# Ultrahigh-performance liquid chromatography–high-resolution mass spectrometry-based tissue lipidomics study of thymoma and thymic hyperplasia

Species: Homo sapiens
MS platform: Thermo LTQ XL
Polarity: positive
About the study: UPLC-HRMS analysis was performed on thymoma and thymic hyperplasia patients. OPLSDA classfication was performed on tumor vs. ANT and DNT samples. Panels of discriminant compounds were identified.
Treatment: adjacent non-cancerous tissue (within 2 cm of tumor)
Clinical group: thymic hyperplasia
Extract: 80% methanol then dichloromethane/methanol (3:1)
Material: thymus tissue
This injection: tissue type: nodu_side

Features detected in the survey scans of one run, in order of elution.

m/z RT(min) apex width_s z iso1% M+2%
257.267 1.18 1.4e4 9 - - -
472.356 1.18 1.3e4 11 - - -
549.409 1.18 8.0e3 9 1 34 -
631.525 1.18 7.4e3 8 1 61 -
766.522 1.18 6.0e3 10 2 58 -
788.533 1.18 5.6e3 9 1 60 -
651.524 1.18 5.3e3 7 - - -
452.291 1.18 4.6e3 9 - - -
398.362 1.18 4.6e3 9 - - -
966.284 1.18 4.4e3 11 - - -
583.414 1.18 3.2e3 10 - - -
813.510 1.18 3.2e3 7 - - -
470.373 1.18 3.2e3 7 - - -
704.508 1.18 3.1e3 21 - - -
728.597 1.18 3.1e3 8 - - -
623.529 1.19 2.9e4 7 1 29 -
665.576 1.19 2.1e4 8 1 29 -
585.532 1.19 1.9e4 7 1 30 -
647.502 1.19 1.7e4 7 1 36 -
444.362 1.19 1.3e4 12 1 41 -
813.498 1.19 9.3e3 8 - - -
438.240 1.19 9.0e3 8 - - -
320.235 1.19 7.3e3 10 - - -
350.254 1.19 6.9e3 12 - - -
928.775 1.19 6.7e3 7 1 66 -
800.595 1.19 5.3e3 13 - - -
172.076 1.19 5.3e3 10 - - -
534.436 1.19 5.2e3 8 - - -
744.508 1.19 4.8e3 12 - - -
554.208 1.19 4.4e3 9 - - -
140.890 1.19 3.7e3 7 - - -
788.548 1.19 3.3e3 8 - - -
230.248 1.19 3.2e3 14 - - -
434.218 1.19 3.1e3 9 - - -
393.292 1.19 3.1e3 16 - - -
917.785 1.21 3.8e4 6 1 53 20
458.305 1.21 3.1e4 11 1 17 -
424.282 1.21 1.7e4 7 1 22 -
482.323 1.21 1.5e4 8 - - -
386.326 1.21 1.4e4 9 - - -
532.226 1.21 1.4e4 12 1 21 -
200.151 1.21 8.5e3 18 - - -
767.685 1.21 7.4e3 9 1 53 31
769.666 1.21 6.7e3 8 1 42 -
398.247 1.21 6.1e3 12 - - -
209.154 1.21 6.0e3 13 - - -
308.295 1.21 6.0e3 11 - - -
161.107 1.21 5.3e3 12 - - -
429.462 1.21 4.9e3 11 - - -
504.231 1.21 4.8e3 10 - - -
679.518 1.21 4.3e3 8 - - -
500.210 1.21 3.8e3 7 - - -
707.623 1.21 3.6e3 7 - - -
573.446 1.21 3.0e3 4 - - -
422.303 1.22 3.3e4 14 1 18 -
688.368 1.22 2.3e4 7 1 38 -
412.378 1.22 2.1e4 13 1 28 -
198.287 1.22 1.2e4 12 - - -
667.598 1.22 7.7e3 8 1 64 -
682.518 1.22 7.6e3 6 1 52 -
226.181 1.22 5.9e3 11 - - -
273.494 1.22 4.8e3 21 - - -
785.503 1.22 4.5e3 8 - - -
384.371 1.22 4.4e3 13 - - -
789.668 1.22 4.3e3 6 - - -
236.168 1.22 3.7e3 5 - - -
563.516 1.22 3.3e3 6 - - -
339.345 1.24 1.6e4 36 - - -
433.284 1.24 8.5e3 7 - - -
491.339 1.24 7.7e3 5 - - -
364.342 1.24 7.0e3 10 - - -
538.443 1.24 4.5e3 3 - - -
282.259 1.24 4.4e3 6 - - -
572.440 1.24 4.3e3 9 - - -
430.310 1.24 3.9e3 10 - - -
296.295 1.26 1.3e4 11 1 21 -
198.289 1.26 8.1e3 3 - - -
610.460 1.26 6.2e3 9 - - -
602.462 1.26 4.3e3 6 - - -
270.243 1.26 4.3e3 17 - - -
473.360 1.26 3.7e3 8 - - -
433.241 1.26 3.1e3 12 - - -
366.409 1.26 3.0e3 11 - - -
320.316 1.26 3.0e3 10 - - -
546.437 1.27 4.7e4 7 1 25 -
384.338 1.27 1.1e4 11 - - -
265.196 1.27 4.4e3 141 - - -
722.498 1.27 3.3e3 8 2 108 -
384.356 1.29 1.4e4 8 1 25 -
631.610 1.29 4.8e3 6 1 48 -
122.096 1.31 1.9e4 312 - - -
628.193 1.31 9.0e3 7 1 33 40
474.312 1.31 7.2e3 6 - - -
310.311 1.31 7.0e3 9 - - -
338.325 1.31 2.9e3 16 - - -
394.368 1.32 1.9e4 7 1 24 -
429.417 1.32 5.1e3 15 - - -
429.391 1.32 4.9e3 14 - - -
385.343 1.32 4.1e3 9 - - -
608.538 1.32 3.3e3 8 - - -
356.280 1.34 2.1e4 6 1 14 -
334.311 1.34 9.8e3 9 - - -
429.395 1.34 5.2e3 17 - - -
502.342 1.34 4.0e3 7 - - -
216.160 1.34 3.8e3 30 - - -
426.467 1.36 2.0e4 6 - - -
467.456 1.36 7.5e3 6 - - -
429.420 1.36 4.8e3 17 - - -
469.284 1.36 4.1e3 14 - - -
286.253 1.38 8.3e3 8 - - -
446.374 1.38 4.2e3 13 - - -
747.532 1.38 4.2e3 14 - - -
769.546 1.38 3.2e3 5 2 70 -
115.123 1.39 3.7e4 313 - - -
200.151 1.39 5.4e3 15 - - -
409.331 1.39 4.2e3 6 - - -
113.107 1.41 4.0e4 15 - - -
725.518 1.41 4.0e3 10 2 94 -
559.453 1.41 2.9e3 5 - - -
703.507 1.43 5.7e3 8 2 59 -
343.368 1.43 4.3e3 6 - - -
267.983 1.45 1.1e4 21 - - -
744.431 1.45 9.1e3 10 1 51 -
716.400 1.45 8.6e3 9 1 51 -
457.435 1.45 8.1e3 17 1 28 -
113.071 1.45 3.2e3 17 - - -
368.425 1.47 2.6e4 9 1 14 -
681.494 1.47 5.4e3 7 2 88 -
659.480 1.48 7.0e3 7 2 63 -
161.071 1.48 3.9e3 9 - - -
141.113 1.48 3.9e3 17 - - -
141.138 1.48 2.9e3 27 - - -
324.326 1.52 2.8e4 7 1 9 -
460.268 1.52 5.6e3 16 1 33 -
152.070 1.52 4.3e3 10 - - -
151.096 1.52 3.0e3 15 - - -
125.986 1.54 4.3e4 24 - - -
157.134 1.54 8.5e3 25 - - -
637.467 1.54 6.6e3 9 2 63 -
615.454 1.54 5.4e3 10 2 65 -
710.585 1.54 4.7e3 7 1 62 -
500.465 1.54 3.9e3 9 - - -
429.463 1.54 3.0e3 9 - - -
151.035 1.58 1.9e4 26 - - -
565.566 1.58 1.9e4 8 1 28 -
512.393 1.58 4.1e3 8 - - -
426.393 1.59 6.3e3 8 - - -
460.320 1.59 4.1e3 10 - - -
368.247 1.59 3.6e3 8 - - -
447.325 1.59 3.5e3 7 - - -
301.322 1.61 1.1e4 5 - - -
100.112 1.61 8.4e3 24 - - -
540.424 1.61 4.2e3 9 - - -
332.292 1.61 3.9e3 8 - - -
213.019 1.61 3.0e3 27 - - -
392.288 1.63 4.0e4 14 1 6 -
327.337 1.63 2.6e4 8 - - -
340.394 1.63 9.2e3 8 - - -
638.336 1.63 8.2e3 8 1 35 -
486.335 1.63 4.7e3 8 - - -
394.262 1.63 4.6e3 15 - - -
142.026 1.63 4.5e3 67 - - -
575.488 1.63 3.8e3 11 - - -
368.352 1.63 2.9e3 7 - - -
591.581 1.65 1.6e4 12 1 40 -
647.644 1.65 1.3e4 17 1 49 -
666.367 1.65 7.7e3 10 1 44 -
178.037 1.65 4.7e3 36 - - -
547.456 1.65 3.7e3 9 - - -
355.368 1.67 1.5e4 21 - - -
413.266 1.67 1.0e4 9 1 24 -
571.932 1.67 4.8e3 8 - - -
571.429 1.67 4.0e3 10 - - -
200.152 1.68 5.3e3 27 - - -
549.415 1.68 3.5e3 8 2 78 -
484.399 1.70 8.4e3 6 - - -
429.468 1.70 3.2e3 8 - - -
288.269 1.72 1.7e4 6 1 16 -
382.440 1.72 9.5e3 9 - - -
198.290 1.72 7.4e3 30 - - -
527.402 1.72 4.6e3 4 2 37 -
152.071 1.72 3.9e3 62 - - -
381.384 1.72 3.7e3 16 - - -
273.494 1.72 3.0e3 34 - - -
336.326 1.74 2.6e4 8 1 13 -
645.629 1.74 7.4e3 8 1 33 -
200.154 1.74 4.0e3 11 - - -
336.312 1.77 6.4e3 9 - - -
497.315 1.77 5.4e3 8 - - -
267.765 1.77 3.7e3 5 - - -
429.459 1.77 3.1e3 5 - - -
326.342 1.79 3.8e4 11 1 14 -
416.373 1.79 3.7e3 16 - - -
686.586 1.81 4.1e3 11 - - -
144.102 1.83 7.9e3 36 - - -
146.117 1.83 3.4e3 44 - - -
113.107 1.85 4.2e4 57 1 3 -
237.112 1.85 4.1e3 81 - - -
158.118 1.85 3.2e3 12 - - -
368.425 1.86 1.4e4 13 1 20 -
